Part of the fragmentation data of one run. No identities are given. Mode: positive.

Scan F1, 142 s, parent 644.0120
                idx                 m/e  relative abundance
===========================================================
                  1            175.0289                 125
                  2            303.1251                 103
                  3            318.0820                 103
                  4            427.2089                 125
                  5            525.5246                 113
                  6            532.1903                 174
                  7            548.0402                 125
                  8            608.1108                 122
                  9            641.3077                 132
                 10            644.0129                1000

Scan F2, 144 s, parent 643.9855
                idx                 m/e  relative abundance
===========================================================
                  1            188.9420                 625
                  2            301.1037                 667
                  3            302.7256                 730
                  4            401.4605                 750
                  5            427.4848                 750
                  6            473.0196                 688
                  7            493.1550                1000
                  8            494.1372                 730
                  9            541.6478                 688
                 10            584.1221                 667

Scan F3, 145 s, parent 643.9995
                idx                 m/e  relative abundance
===========================================================
                  1            116.0709                 805
                  2            150.0664                 848
                  3            239.0768                 891
                  4            367.1820                 739
                  5            376.2011                 717
                  6            503.6776                1000
                  7            538.0401                 717
                  8            587.5919                 695
                  9            627.1766                 674
                 10            641.0139                 805

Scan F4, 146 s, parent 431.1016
                idx                 m/e  relative abundance
===========================================================
                  1            191.0462                 135
                  2            219.1353                 110
                  3            228.1350                 100
                  4            229.1567                 221
                  5            253.0314                 226
                  6            271.0498                1000
                  7            272.1156                 105
                  8            289.0553                 108
                  9            429.1556                 150
                 10            431.1009                 549

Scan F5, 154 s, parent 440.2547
                idx                 m/e  relative abundance
===========================================================
                  1            147.0451                 407
                  2            205.1357                 107
                  3            206.1137                 564
                  4            277.1918                 258
                  5            294.2160                 127
                  6            295.2096                 153
                  7            313.8009                  87
                  8            438.1439                  80
                  9            438.2401                 144
                 10            440.2587                1000

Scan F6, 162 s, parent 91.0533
                idx                 m/e  relative abundance
===========================================================
                  1             87.5043                  84
                  2             88.0221                  84
                  3             91.0548                1000

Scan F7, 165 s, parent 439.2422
                idx                 m/e  relative abundance
===========================================================
                  1            147.0447                1000
                  2            201.0554                 371
                  3            204.1023                 840
                  4            256.0596                 152
                  5            275.1750                 149
                  6            292.2010                 755
                  7            293.2002                 181
                  8            323.0940                 308
                  9            422.1673                 170
                 10            439.2411                 425

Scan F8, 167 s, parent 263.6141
                idx                 m/e  relative abundance
===========================================================
                  1            121.0698                  45
                  2            123.0806                 367
                  3            133.0581                  52
                  4            165.0913                1000
                  5            166.0953                 120
                  6            205.0879                  62
                  7            209.1036                  49
                  8            223.0810                  49
                  9            244.1582                  42
                 10            245.1156                  55

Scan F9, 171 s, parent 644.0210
                idx                 m/e  relative abundance
===========================================================
                  1            291.0197                1000
                  2            320.1085                1000
                  3            341.1207                 750
                  4            426.0745                 750
                  5            459.1480                 729
                  6            466.0131                 729
                  7            476.0651                 792
                  8            547.3373                 750
                  9            636.1905                 917
                 10            641.2128                 729

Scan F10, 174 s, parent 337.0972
                idx                 m/e  relative abundance
===========================================================
                  1            120.0795                1000
                  2            138.0923                 604
                  3            182.0829                 679
                  4            197.0466                 585
                  5            212.0944                 660
                  6            258.0331                 755
                  7            318.0955                 566
                  8            319.1952                 717
                  9            331.2097                 604
                 10            333.2104                 566

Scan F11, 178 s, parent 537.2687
                idx                 m/e  relative abundance
===========================================================
                  1             86.0979                 112
                  2            120.0798                 114
                  3            190.0898                 112
                  4            220.0947                 141
                  5            249.1196                 261
                  6            338.9139                 125
                  7            362.2092                 254
                  8            390.2018                 839
                  9            391.2006                 174
                 10            537.2733                1000

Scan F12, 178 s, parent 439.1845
                idx                 m/e  relative abundance
===========================================================
                  1            120.0799                 134
                  2            204.1041                 134
                  3            256.0595                 214
                  4            263.0744                 113
                  5            292.2007                 131
                  6            323.0908                 134
                  7            330.6584                 116
                  8            376.9906                 119
                  9            436.9656                 145
                 10            439.1849                1000

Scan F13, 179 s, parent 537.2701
                idx                 m/e  relative abundance
===========================================================
                  1            149.9475                  98
                  2            177.0515                 111
                  3            221.0959                 123
                  4            249.1209                 111
                  5            250.1263                 106
                  6            357.1728                 130
                  7            390.2004                 833
                  8            391.2051                 383
                  9            535.6627                 101
                 10            537.2700                1000

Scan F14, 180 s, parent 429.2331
                idx                 m/e  relative abundance
===========================================================
                  1             86.0954                 457
                  2            160.1327                1000
                  3            161.1389                 140
                  4            231.1697                 339
                  5            271.2063                 112
                  6            354.1750                 112
                  7            355.1930                 157
                  8            356.1961                 109
                  9            383.1335                 101
                 10            427.2175                 112

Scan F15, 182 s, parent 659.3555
                idx                 m/e  relative abundance
===========================================================
                  1            123.0957                 138
                  2            157.0955                 126
                  3            175.0444                 123
                  4            226.1505                 238
                  5            228.0958                 169
                  6            229.1571                 584
                  7            246.0888                 115
                  8            325.2203                 115
                  9            572.3186                 140
                 10            659.3589                1000

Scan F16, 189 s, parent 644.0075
                idx                 m/e  relative abundance
===========================================================
                  1            140.0728                 131
                  2            270.0656                 101
                  3            323.9978                 128
                  4            466.3332                 107
                  5            492.2678                 104
                  6            622.0010                 145
                  7            641.0085                 190
                  8            642.0343                 104
                  9            642.4503                 116
                 10            644.0150                1000

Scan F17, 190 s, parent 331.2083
                idx                 m/e  relative abundance
===========================================================
                  1             83.0874                  60
                  2             84.0763                  52
                  3             88.0371                  53
                  4            185.0122                  57
                  5            204.1042                  55
                  6            217.8717                  63
                  7            313.1330                  60
                  8            315.0622                  63
                  9            329.1921                 305
                 10            331.2075                1000

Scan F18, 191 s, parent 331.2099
                idx                 m/e  relative abundance
===========================================================
                  1             98.9711                  76
                  2            119.0859                  87
                  3            149.0597                  87
                  4            150.0949                  97
                  5            151.9812                  74
                  6            243.0450                  79
                  7            243.2103                  84
                  8            306.7079                 113
                  9            329.1962                 182
                 10            331.2084                1000

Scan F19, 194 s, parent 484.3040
                idx                 m/e  relative abundance
===========================================================
                  1            131.0869                  67
                  2            257.1789                  96
                  3            263.1383                 211
                  4            264.1401                  72
                  5            281.2258                  72
                  6            335.2263                 102
                  7            339.2228                  78
                  8            380.0836                  80
                  9            438.2909                 107
                 10            484.3005                1000

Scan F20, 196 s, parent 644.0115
                idx                 m/e  relative abundance
===========================================================
                  1            249.1319                  92
                  2            295.0885                  95
                  3            348.1729                 108
                  4            417.2390                 116
                  5            481.0891                 108
                  6            482.1978                  98
                  7            491.4808                  95
                  8            560.4525                 108
                  9            642.2859                 106
                 10            644.0135                1000

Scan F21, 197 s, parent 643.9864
                idx                 m/e  relative abundance
===========================================================
                  1            162.0533                 673
                  2            267.1137                 846
                  3            311.9592                 731
                  4            419.2141                 712
                  5            456.5226                 712
                  6            494.0405                 808
                  7            518.0071                 808
                  8            622.0363                 885
                  9            640.9952                1000
                 10            642.2669                 769

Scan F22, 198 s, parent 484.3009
                idx                 m/e  relative abundance
===========================================================
                  1            156.0785                  81
                  2            213.2183                  78
                  3            273.3351                  78
                  4            316.1275                  78
                  5            378.1627                 129
                  6            438.3036                 139
                  7            440.3152                 139
                  8            443.9228                  74
                  9            466.2891                 137
                 10            484.3022                1000

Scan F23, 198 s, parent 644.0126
                idx                 m/e  relative abundance
===========================================================
                  1            118.0659                 105
                  2            280.1620                  96
                  3            322.1841                 102
                  4            382.4579                  96
                  5            408.1384                 105
                  6            474.1030                 111
                  7            510.3133                  99
                  8            640.9944                  99
                  9            641.5026                 146
                 10            644.0125                1000

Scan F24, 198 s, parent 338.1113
                idx                 m/e  relative abundance
===========================================================
                  1            121.1110                 201
                  2            144.0624                 171
                  3            180.0915                 177
                  4            239.0054                 201
                  5            262.0302                 189
                  6            293.0326                 171
                  7            297.0959                 165
                  8            309.0103                 165
                  9            329.1276                 171
                 10            338.1143                1000

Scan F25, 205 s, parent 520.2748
                idx                 m/e  relative abundance
===========================================================
                  1            126.0485                 117
                  2            211.1399                 134
                  3            277.0831                 148
                  4            379.1599                 124
                  5            444.0081                 144
                  6            446.2689                 141
                  7            485.3560                 121
                  8            513.2824                 117
                  9            517.5441                 121
                 10            520.2712                1000

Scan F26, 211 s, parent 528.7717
                idx                 m/e  relative abundance
===========================================================
                  1            199.1382                  93
                  2            257.1887                 121
                  3            354.2307                  99
                  4            396.0062                 132
                  5            425.2336                 110
                  6            457.2021                 146
                  7            464.5274                  93
                  8            484.7432                 102
                  9            493.5014                  99
                 10            528.7744                1000

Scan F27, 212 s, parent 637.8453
                idx                 m/e  relative abundance
===========================================================
                  1             86.0951                 160
                  2            229.1568                1000
                  3            255.0996                 107
                  4            355.1265                 100
                  5            358.2042                 135
                  6            397.2075                 104
                  7            502.2356                 128
                  8            525.2692                 114
                  9            583.3091                 241
                 10            584.3160                 148

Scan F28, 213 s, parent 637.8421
                idx                 m/e  relative abundance
===========================================================
                  1            199.1152                 125
                  2            228.1332                 125
                  3            229.1523                1000
                  4            230.1567                 131
                  5            355.1569                 234
                  6            545.3177                 190
                  7            565.3261                 137
                  8            568.6768                 128
                  9            583.3034                 153
                 10            637.8500                 153

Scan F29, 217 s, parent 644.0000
                idx                 m/e  relative abundance
===========================================================
                  1            223.1572                 667
                  2            381.0279                 647
                  3            422.0815                1000
                  4            446.0707                 608
                  5            456.7528                 863
                  6            480.8203                 647
                  7            482.1965                 608
                  8            501.6979                 804
                  9            542.0134                 686
                 10            567.7517                 686

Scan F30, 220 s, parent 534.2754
                idx                 m/e  relative abundance
===========================================================
                  1            411.2223                 368
                  2            429.2327                 420
                  3            447.2443                 418
                  4            465.2516                 390
                  5            466.2571                 161
                  6            483.2655                 345
                  7            484.2692                 141
                  8            511.2585                1000
                  9            512.2602                 210
                 10            529.2760                 100

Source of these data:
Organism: Homo sapiens
Acquired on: impact
Time: day 18
Material: feces
Method: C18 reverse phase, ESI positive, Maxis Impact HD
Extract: ethanol-water (9:1)
Clinical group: healthy
Project: Malawi Legume Study
Tags: Stool, metabolomics
MassIVE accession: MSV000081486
